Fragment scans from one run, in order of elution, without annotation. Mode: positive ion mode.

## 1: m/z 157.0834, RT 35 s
157.083	1000
146.962	96
131.979	90
125.003	79
121.019	85
106.992	96
104.894	85
99.043	141
98.976	99
83.048	76

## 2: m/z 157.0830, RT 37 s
157.085	1000
147.050	92
143.102	85
142.030	76
125.001	74
124.046	81
111.045	123
97.964	78
97.027	132
96.081	74

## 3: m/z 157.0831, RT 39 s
157.081	1000
137.022	45
135.026	63
126.029	47
125.001	131
122.027	90
113.956	40
99.043	146
97.034	74
86.097	76

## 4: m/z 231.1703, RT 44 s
231.173	646
215.017	168
197.004	100
185.165	127
146.066	110
139.077	94
136.078	87
123.073	102
118.085	102
86.095	1000

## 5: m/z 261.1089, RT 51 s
261.110	1000
254.958	103
247.044	89
233.052	106
190.140	123
176.983	86
164.009	99
159.028	116
146.028	99
128.061	110

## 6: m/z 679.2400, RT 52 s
561.675	32
416.095	34
367.129	77
366.142	219
365.135	1000
365.088	36
338.109	100
337.106	412
227.089	37
149.058	35

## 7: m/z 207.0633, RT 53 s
207.061	1000
189.074	128
188.082	103
187.085	92
176.104	73
153.029	111
141.087	82
122.099	103
105.034	299
84.081	133

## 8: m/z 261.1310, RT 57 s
261.129	1000
235.095	52
217.068	54
180.092	671
172.089	76
171.084	269
143.106	183
126.096	49
125.097	50
86.097	107

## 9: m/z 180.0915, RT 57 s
180.091	774
171.086	1000
162.080	83
147.036	39
143.106	127
136.170	33
129.019	31
127.049	72
125.096	171
118.048	35

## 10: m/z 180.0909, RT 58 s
180.091	995
171.086	1000
166.059	58
153.079	50
144.064	76
143.111	143
131.053	49
127.052	78
123.013	56
118.041	82

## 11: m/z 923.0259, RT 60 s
923.013	1000
789.988	509
677.979	251
565.960	190
545.958	113
433.939	94
339.942	108
321.931	143
319.930	144
247.934	223

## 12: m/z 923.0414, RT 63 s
790.983	122
789.992	1000
677.976	997
565.963	349
545.950	180
453.948	254
321.930	207
319.934	171
250.914	120
247.932	277

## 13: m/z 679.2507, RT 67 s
556.337	26
525.069	28
499.914	25
367.138	42
366.140	216
365.138	1000
338.109	34
337.105	379
282.050	28
252.117	26

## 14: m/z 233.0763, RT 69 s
233.079	1000
218.075	58
214.936	54
209.066	108
203.034	63
199.994	52
187.027	52
179.069	74
168.917	56
95.050	58

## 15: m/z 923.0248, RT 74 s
923.015	1000
789.990	585
677.975	529
566.949	69
565.963	256
339.937	73
321.930	93
319.930	78
248.915	92
247.936	146

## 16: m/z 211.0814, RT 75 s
193.082	148
182.037	84
150.067	134
149.060	1000
149.025	99
139.076	96
138.048	90
135.072	81
110.047	78
105.034	250

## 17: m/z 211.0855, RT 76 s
209.028	88
207.052	116
202.018	116
185.052	110
183.063	97
150.062	120
149.061	1000
143.999	123
105.034	286
84.961	101

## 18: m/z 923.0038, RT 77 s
923.013	1000
789.990	566
677.979	697
657.960	112
565.965	264
453.937	114
433.941	113
319.933	159
247.933	261
229.925	129

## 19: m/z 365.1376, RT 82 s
365.138	1000
363.182	40
336.351	35
299.183	35
292.165	41
285.761	40
256.147	44
223.019	34
209.079	34
131.050	37

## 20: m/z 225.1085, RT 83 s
225.109	1000
207.100	61
177.982	79
168.996	63
165.134	82
161.967	130
161.096	65
146.026	77
126.054	61
84.960	58

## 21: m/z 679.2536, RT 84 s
611.627	39
424.129	37
366.136	128
365.137	1000
365.073	44
338.107	168
337.106	445
295.067	36
291.092	36
212.936	46

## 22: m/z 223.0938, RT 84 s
223.093	1000
216.052	88
198.139	64
192.036	102
188.028	76
156.112	59
106.049	66
105.031	49
97.064	59
85.063	55

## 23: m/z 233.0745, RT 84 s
209.062	948
206.069	474
197.015	1000
194.943	509
187.148	474
167.035	456
154.941	456
121.023	456
108.042	474
105.037	684

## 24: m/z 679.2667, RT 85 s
553.599	53
468.132	36
467.842	36
367.147	71
366.137	209
365.184	45
365.137	1000
338.111	52
337.106	686
291.085	49

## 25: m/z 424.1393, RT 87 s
292.090	147
291.088	1000
225.114	122
223.093	167
207.062	85
165.058	111
147.043	215
140.042	76
139.039	806
123.044	228

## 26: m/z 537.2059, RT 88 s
439.116	26
390.114	25
386.084	29
339.076	44
338.107	103
337.105	1000
303.083	32
225.106	120
223.093	37
222.116	29

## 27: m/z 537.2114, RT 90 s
376.969	27
365.136	62
340.115	31
338.106	212
337.105	1000
291.089	26
225.110	214
224.094	25
223.077	33
160.081	25

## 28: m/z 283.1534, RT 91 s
283.152	1000
270.024	71
267.066	81
260.032	76
196.013	73
191.139	101
140.083	66
123.118	68
105.034	76
83.052	71

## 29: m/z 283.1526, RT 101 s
283.150	1000
275.103	90
266.271	76
265.142	69
248.920	55
247.242	86
222.111	65
169.049	69
111.047	55
83.073	49

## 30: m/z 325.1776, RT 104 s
325.175	1000
323.145	62
312.929	76
290.086	60
249.042	80
243.091	80
207.109	102
183.076	64
169.100	68
169.054	62

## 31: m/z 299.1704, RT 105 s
299.170	1000
297.132	135
283.163	115
254.109	101
249.181	104
245.099	150
216.099	147
149.101	118
127.008	107
84.055	104

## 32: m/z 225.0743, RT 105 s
225.075	1000
221.053	82
208.154	82
201.043	178
191.056	133
179.065	136
169.053	100
161.096	97
140.112	76
129.067	76

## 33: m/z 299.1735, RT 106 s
299.170	1000
283.173	132
282.157	63
275.030	135
269.908	59
264.083	51
237.046	51
234.179	71
185.137	51
116.070	94

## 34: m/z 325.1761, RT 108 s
325.176	1000
323.200	55
311.093	50
296.084	51
290.134	50
267.139	68
264.124	53
208.118	50
207.113	480
155.018	55

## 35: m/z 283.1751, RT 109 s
283.174	1000
281.124	121
261.080	124
221.137	202
184.006	107
179.003	127
177.113	464
133.088	758
133.067	170
89.059	939

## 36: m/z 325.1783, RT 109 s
325.176	1000
323.186	88
226.011	43
215.044	43
208.115	101
207.113	418
189.100	50
181.083	83
161.106	51
130.052	46

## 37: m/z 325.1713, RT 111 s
325.175	1000
313.135	58
301.149	55
288.125	49
214.122	46
209.169	49
207.112	176
132.103	46
95.090	55
90.921	96

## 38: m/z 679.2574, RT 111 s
576.595	40
522.650	51
501.133	52
460.170	50
366.139	282
365.136	1000
365.089	77
338.101	85
337.107	651
199.031	39

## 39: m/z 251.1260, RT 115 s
251.124	1000
242.974	76
222.127	159
214.052	93
205.050	107
188.110	100
187.126	76
153.059	103
148.094	107
136.932	79

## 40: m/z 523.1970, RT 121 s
521.220	33
461.660	36
386.163	39
355.112	31
339.109	35
338.111	219
337.107	1000
320.060	35
210.084	45
209.077	259

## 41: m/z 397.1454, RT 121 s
397.148	1000
357.106	149
331.092	107
263.994	125
210.085	159
209.079	578
200.982	111
167.073	419
162.068	111
131.054	128

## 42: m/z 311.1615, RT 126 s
311.160	1000
309.179	77
309.134	112
272.115	47
237.089	54
211.104	46
209.129	76
193.100	64
151.039	55
101.059	55

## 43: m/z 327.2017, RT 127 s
325.167	157
308.131	79
283.169	106
239.147	111
195.120	99
177.111	402
172.070	81
133.085	1000
105.032	86
89.058	562

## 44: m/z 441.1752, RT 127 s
441.173	1000
431.655	75
430.795	81
417.080	79
366.711	71
348.214	83
280.122	67
238.082	69
155.116	81
137.059	90

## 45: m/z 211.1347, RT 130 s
211.134	293
200.998	103
195.105	112
170.124	106
169.123	112
165.031	103
149.061	1000
147.072	125
128.055	112
105.033	277

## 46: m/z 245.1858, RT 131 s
245.189	765
229.156	99
228.134	99
219.049	86
211.133	94
183.105	78
181.081	78
169.125	125
132.100	123
86.097	1000

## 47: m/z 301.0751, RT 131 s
301.071	1000
299.149	245
225.043	245
215.082	106
173.090	109
157.042	103
155.068	130
123.080	130
120.077	109
99.054	133

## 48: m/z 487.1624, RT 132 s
485.225	28
474.848	27
357.177	47
303.075	47
302.078	143
301.159	27
301.074	1000
300.159	56
227.091	27
209.079	420

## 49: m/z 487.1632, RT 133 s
303.083	61
302.077	112
301.073	1000
300.151	45
299.145	62
260.086	46
254.144	35
210.083	38
209.078	474
145.034	38

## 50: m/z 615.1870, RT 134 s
607.249	97
537.254	93
399.027	112
339.123	84
338.108	365
337.104	1000
337.068	110
336.055	89
301.110	86
301.070	329

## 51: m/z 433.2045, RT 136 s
433.208	1000
370.182	106
319.319	78
308.977	93
307.170	102
281.067	104
179.029	78
167.080	95
163.062	76
120.071	104

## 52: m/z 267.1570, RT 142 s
267.155	1000
253.823	84
250.163	95
250.122	106
249.113	407
245.071	131
202.053	86
159.082	91
139.089	81
137.986	104

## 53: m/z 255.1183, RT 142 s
255.120	1000
233.047	176
233.021	89
215.060	114
201.054	81
195.113	106
176.079	135
152.111	89
97.072	111
96.055	84

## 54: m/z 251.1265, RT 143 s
251.125	1000
247.091	72
242.118	60
239.077	88
217.102	80
215.131	80
177.055	62
162.074	60
161.065	64
86.092	56

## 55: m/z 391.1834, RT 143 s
391.186	1000
389.250	99
389.223	99
371.217	102
273.121	214
197.091	133
161.058	172
125.060	130
120.080	159
116.075	122

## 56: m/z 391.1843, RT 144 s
391.183	1000
300.180	73
273.122	218
214.102	92
207.100	67
206.152	71
197.080	79
189.092	86
167.063	67
149.021	117

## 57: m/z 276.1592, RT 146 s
276.156	1000
265.087	173
263.064	173
242.141	118
235.156	102
225.993	100
163.086	100
157.110	148
131.127	91
114.102	141

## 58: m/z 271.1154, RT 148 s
271.116	1000
265.038	119
251.070	31
249.091	33
249.068	37
247.025	105
213.112	33
203.018	32
193.087	35
181.087	49

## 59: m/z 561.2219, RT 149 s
405.141	41
389.141	59
388.136	179
387.133	1000
337.109	64
250.068	35
249.065	382
232.058	35
231.054	343
213.043	154

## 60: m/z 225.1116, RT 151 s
225.109	1000
209.154	230
208.094	112
207.097	234
189.124	158
179.109	161
168.076	174
165.089	230
163.112	155
121.064	115

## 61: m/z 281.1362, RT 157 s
281.137	1000
261.980	27
229.089	37
193.128	27
165.084	37
139.034	37
123.039	33
120.083	27
99.044	37
95.087	37

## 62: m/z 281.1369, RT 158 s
281.138	1000
265.139	68
219.090	55
165.090	89
153.136	50
139.034	110
123.043	187
121.156	64
112.041	59
107.091	51

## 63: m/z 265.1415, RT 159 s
265.140	1000
256.062	39
247.139	55
244.091	51
225.097	48
215.058	59
193.086	54
185.027	42
154.080	62
121.026	43

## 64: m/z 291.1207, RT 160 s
291.119	1000
284.933	120
272.068	120
268.949	98
263.099	152
257.064	108
149.062	104
149.022	108
125.063	152
105.853	95

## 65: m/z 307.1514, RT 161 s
307.153	1000
305.195	72
305.132	176
305.107	58
290.167	62
275.104	60
262.004	58
180.101	58
165.092	58
86.095	70

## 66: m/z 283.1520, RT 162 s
283.150	1000
265.152	147
245.132	156
225.108	154
207.097	149
195.064	112
181.047	200
124.047	145
123.044	489
109.061	112

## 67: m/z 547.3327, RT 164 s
547.335	1000
545.245	155
353.209	150
338.109	188
337.110	589
285.131	170
233.083	195
177.110	316
133.085	602
89.061	308

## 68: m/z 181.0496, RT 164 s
181.051	1000
163.108	87
159.970	199
153.052	190
138.033	120
135.081	108
111.082	66
98.041	99
95.088	72
84.082	72

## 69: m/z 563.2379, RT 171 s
563.237	712
561.237	88
337.104	180
320.111	157
319.106	1000
301.099	160
267.157	108
263.081	243
245.070	303
227.065	90

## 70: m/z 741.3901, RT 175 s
741.390	1000
738.440	38
585.760	39
553.127	47
473.247	39
402.172	41
384.211	35
186.131	34
155.083	37
129.092	34

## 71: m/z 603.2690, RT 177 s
433.174	53
417.169	44
416.167	206
415.165	1000
264.085	38
263.080	444
246.074	40
245.071	379
227.060	164
209.049	46

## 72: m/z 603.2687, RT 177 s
433.175	51
417.167	46
416.168	190
415.164	1000
264.085	45
263.080	370
246.072	29
245.070	311
227.059	151
209.048	39

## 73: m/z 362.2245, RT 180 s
325.097	132
309.210	135
268.104	148
177.113	733
163.077	697
133.085	946
124.080	249
124.048	158
89.061	1000
80.054	189

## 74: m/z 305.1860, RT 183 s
305.189	600
268.172	183
245.166	227
245.136	278
180.104	1000
167.092	230
166.086	518
138.093	281
124.076	271
123.064	189

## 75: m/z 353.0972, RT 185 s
353.099	373
351.179	1000
351.132	54
334.155	62
333.164	72
308.202	74
267.093	142
265.076	61
251.136	58
208.098	62

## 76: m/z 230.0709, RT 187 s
230.070	1000
215.023	388
207.051	69
197.013	290
181.039	74
179.001	156
163.029	90
150.064	131
149.060	122
105.034	615

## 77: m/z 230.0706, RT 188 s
230.070	1000
225.067	69
215.025	336
197.013	146
179.003	80
160.993	66
150.063	106
149.059	208
106.036	78
105.034	507

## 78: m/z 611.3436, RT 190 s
611.340	1000
608.321	93
487.266	68
486.259	203
470.268	264
363.128	52
346.185	77
345.182	391
285.163	75
180.102	109

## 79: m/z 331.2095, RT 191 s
331.210	724
329.145	75
312.103	41
247.092	35
226.092	42
215.017	37
195.102	50
150.068	92
149.093	42
149.060	1000

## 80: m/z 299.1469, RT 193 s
299.144	1000
223.145	152
215.114	103
214.035	135
197.137	106
168.086	103
161.092	145
140.070	106
139.089	97
125.096	223

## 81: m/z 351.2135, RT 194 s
351.215	1000
349.167	152
335.229	32
334.204	30
333.206	60
293.132	58
209.133	32
203.065	32
149.064	34
146.062	33

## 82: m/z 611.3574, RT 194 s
611.349	1000
609.326	162
486.255	254
470.261	180
468.252	132
345.183	222
343.176	189
149.060	127
133.086	120
89.059	145

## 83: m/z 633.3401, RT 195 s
633.341	618
631.363	181
630.839	340
630.336	377
622.351	114
368.217	104
345.177	107
344.173	1000
343.164	492
299.173	135

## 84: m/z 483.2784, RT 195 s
481.286	243
481.242	474
361.188	1000
188.100	317
178.104	185
166.093	714
137.060	215
133.086	766
89.059	206
87.044	200

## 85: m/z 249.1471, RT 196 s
249.149	1000
236.113	55
220.093	47
207.100	93
206.091	53
205.061	47
178.071	58
153.053	56
112.998	47
95.085	50

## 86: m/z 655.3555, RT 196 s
655.351	1000
653.361	144
653.235	133
652.872	182
652.340	301
644.358	80
339.111	84
338.108	521
337.102	693
87.042	81

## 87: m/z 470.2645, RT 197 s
470.262	1000
468.252	582
346.186	102
345.182	464
344.175	604
343.171	102
285.156	96
271.146	92
212.131	84
166.087	93

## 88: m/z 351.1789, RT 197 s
351.175	1000
349.202	94
349.161	225
333.165	120
293.142	187
277.087	78
235.096	617
209.068	124
191.056	105
105.032	75

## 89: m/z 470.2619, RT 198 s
470.265	1000
468.250	49
346.186	151
345.180	570
344.174	82
285.159	66
272.151	47
271.144	55
166.086	85
126.091	50

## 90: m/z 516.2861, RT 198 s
516.279	1000
514.286	110
513.813	98
513.317	98
513.200	116
277.144	96
188.104	139
180.106	141
165.048	98
89.060	128

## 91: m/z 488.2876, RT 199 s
488.292	915
486.587	152
262.144	96
233.077	154
196.109	1000
182.081	94
178.098	469
167.074	119
151.122	94
110.070	141

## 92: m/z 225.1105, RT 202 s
225.109	1000
201.095	131
200.971	145
183.127	111
180.097	156
165.127	208
137.068	114
127.113	180
105.033	225
83.048	118

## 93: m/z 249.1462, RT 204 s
249.145	1000
232.140	34
217.101	38
215.022	42
200.063	34
187.960	45
169.023	42
160.996	33
120.085	43
107.080	43

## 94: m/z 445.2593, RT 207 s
445.261	259
431.336	93
430.333	1000
409.234	81
237.135	78
213.189	64
195.117	69
128.070	69
99.044	71
81.069	64

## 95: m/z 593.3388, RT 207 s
593.335	898
591.320	428
468.249	195
361.181	184
345.178	346
344.172	1000
343.163	994
307.169	401
283.169	166
131.050	161

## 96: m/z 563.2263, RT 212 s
561.290	64
475.276	37
365.136	64
357.181	39
338.108	122
337.105	1000
335.183	53
249.133	56
249.110	85
180.103	154

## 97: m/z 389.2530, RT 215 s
389.252	1000
387.231	112
387.152	48
373.151	41
335.275	36
294.126	37
248.081	36
235.101	39
203.111	40
119.081	42

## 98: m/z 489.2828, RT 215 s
489.287	1000
487.218	182
474.243	162
470.235	102
468.222	109
445.246	126
433.225	114
211.109	123
180.103	131
146.093	136

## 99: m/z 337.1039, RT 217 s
337.106	1000
335.183	134
334.991	8
328.655	7
319.187	8
231.103	7
183.101	7
153.092	11
95.077	7
80.026	8

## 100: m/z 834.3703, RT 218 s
834.374	168
832.294	103
531.197	76
530.198	145
435.234	98
306.192	118
305.179	146
209.088	78
181.105	77
180.102	1000

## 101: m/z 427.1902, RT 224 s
425.207	1000
413.216	210
409.222	245
377.711	193
301.188	1000
300.178	275
282.157	189
209.114	245
187.104	193
173.130	219

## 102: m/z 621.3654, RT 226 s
621.363	1000
619.350	284
497.278	116
496.284	381
495.278	73
371.197	408
370.188	92
337.109	102
297.163	70
204.100	75

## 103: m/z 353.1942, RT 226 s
353.192	408
351.211	1000
351.178	181
351.142	126
335.211	149
317.193	95
316.196	132
207.148	106
183.106	92
179.148	98

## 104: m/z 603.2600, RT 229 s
569.346	128
432.210	112
418.270	133
404.194	131
395.239	112
366.142	157
365.137	1000
261.110	224
180.101	147
139.052	131

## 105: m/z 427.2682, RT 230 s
427.263	1000
425.250	247
425.216	253
290.126	172
256.117	129
240.141	184
195.103	147
189.112	132
180.100	164
119.025	132

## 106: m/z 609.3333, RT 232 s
609.331	219
607.306	66
485.253	60
484.246	138
305.184	202
304.170	101
303.172	390
181.105	174
180.103	1000
124.072	57

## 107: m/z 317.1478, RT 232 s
289.148	42
281.169	28
229.132	31
226.965	22
223.074	21
212.208	39
188.106	26
150.065	166
149.060	1000
105.033	184

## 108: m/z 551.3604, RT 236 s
551.358	1000
549.344	537
427.279	156
426.275	619
302.195	60
301.190	607
300.184	460
299.174	445
272.150	60
241.167	75

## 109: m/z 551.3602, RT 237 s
551.361	1000
549.350	79
427.279	201
426.276	543
302.194	103
301.191	591
300.183	178
299.175	57
272.150	70
166.088	39

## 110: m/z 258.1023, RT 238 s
258.103	1000
215.022	781
206.088	149
197.086	165
197.012	441
179.003	358
164.079	160
163.077	318
118.097	139
105.034	421

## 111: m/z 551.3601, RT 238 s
551.360	1000
549.336	56
427.278	127
426.276	470
331.061	52
302.195	113
301.192	591
300.182	67
299.174	53
295.088	50

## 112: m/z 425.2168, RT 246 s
425.216	1000
423.235	260
391.253	123
391.195	143
378.216	153
227.185	140
149.057	220
147.078	123
133.100	143
102.093	113

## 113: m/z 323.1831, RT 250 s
323.183	1000
321.239	99
321.170	113
277.162	85
237.103	78
175.085	90
153.091	146
127.083	87
126.086	83
113.091	97

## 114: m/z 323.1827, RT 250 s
323.182	1000
321.221	110
321.171	264
307.134	119
295.082	101
279.063	107
276.149	110
183.084	95
135.121	101
83.087	255

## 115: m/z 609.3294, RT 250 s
609.324	580
607.324	155
606.377	130
337.104	197
305.185	296
305.152	460
302.159	162
301.155	905
180.103	1000
166.095	126

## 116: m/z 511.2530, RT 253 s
511.251	1000
509.303	170
509.243	111
435.217	53
398.204	71
323.145	84
267.120	110
149.098	81
139.080	60
95.087	54

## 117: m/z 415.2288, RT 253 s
415.234	1000
397.222	190
297.218	83
235.179	87
227.130	231
189.092	94
149.060	222
125.097	338
97.099	122
83.088	120

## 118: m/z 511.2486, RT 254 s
509.294	741
509.255	922
509.216	506
508.315	517
493.275	528
477.310	506
475.316	584
267.128	1000
261.097	697
221.149	539

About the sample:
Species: Homo sapiens
Instrument: maXis
Preparation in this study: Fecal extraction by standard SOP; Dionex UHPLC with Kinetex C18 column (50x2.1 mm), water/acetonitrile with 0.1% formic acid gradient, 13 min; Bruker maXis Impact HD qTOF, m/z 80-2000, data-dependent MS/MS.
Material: feces
Title: Danone fermentation study
Repository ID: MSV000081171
